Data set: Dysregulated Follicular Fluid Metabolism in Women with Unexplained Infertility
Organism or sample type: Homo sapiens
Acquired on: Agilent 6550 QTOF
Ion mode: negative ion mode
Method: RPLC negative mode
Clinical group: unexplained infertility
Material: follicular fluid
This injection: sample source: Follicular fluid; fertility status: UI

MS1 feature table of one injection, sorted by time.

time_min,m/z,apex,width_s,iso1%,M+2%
20.51,261.8117,3.6e2,14,-,-
20.51,177.8398,3.2e2,11,-,-
20.52,222.8417,6.7e2,49,-,-
20.52,136.8620,6.1e2,21,-,-
20.52,216.9894,4.9e2,10,-,-
20.52,228.9905,4.3e2,8,-,-
20.52,162.9998,3.7e2,15,-,-
20.52,266.8009,2.7e2,9,-,-
20.54,162.0180,6.1e2,148,-,-
20.54,236.9284,2.7e2,10,-,-
20.56,208.9014,6.7e2,6,-,-
20.56,165.8359,5.7e2,85,-,-
20.56,252.9414,5.5e2,24,-,-
20.56,242.9876,5.5e2,13,-,-
20.57,143.8834,6.0e2,9,-,-
20.59,180.9844,5.5e2,9,-,-
20.59,157.9037,5.3e2,6,-,-
20.59,218.9299,5.0e2,24,-,-
20.63,232.9236,1.1e3,61,-,-
20.63,134.9159,9.8e2,45,-,-
20.64,217.8494,7.2e2,10,-,-
20.64,256.8221,6.2e2,11,-,-
20.64,170.9869,5.4e2,33,-,-
20.64,358.9957,3.5e2,9,-,-
20.66,180.9897,6.0e2,20,-,-
20.66,282.9823,4.5e2,15,-,-
20.66,186.9975,3.3e2,10,-,-
20.68,208.9005,7.9e2,4,-,-
20.68,324.9889,2.4e2,13,-,-
20.69,192.8814,5.9e2,11,-,-
20.69,260.7850,3.7e2,17,-,-
20.71,258.9196,5.0e2,12,-,-
20.71,220.9844,4.4e2,33,-,-
20.71,133.8859,3.8e2,6,-,-
20.71,168.9482,3.8e2,7,-,-
20.73,253.8248,5.0e2,78,-,-
20.74,118.0283,5.5e2,104,-,-
20.74,230.9887,5.2e2,10,-,-
20.76,280.9804,4.3e2,14,-,-
20.76,326.9863,3.3e2,5,-,-
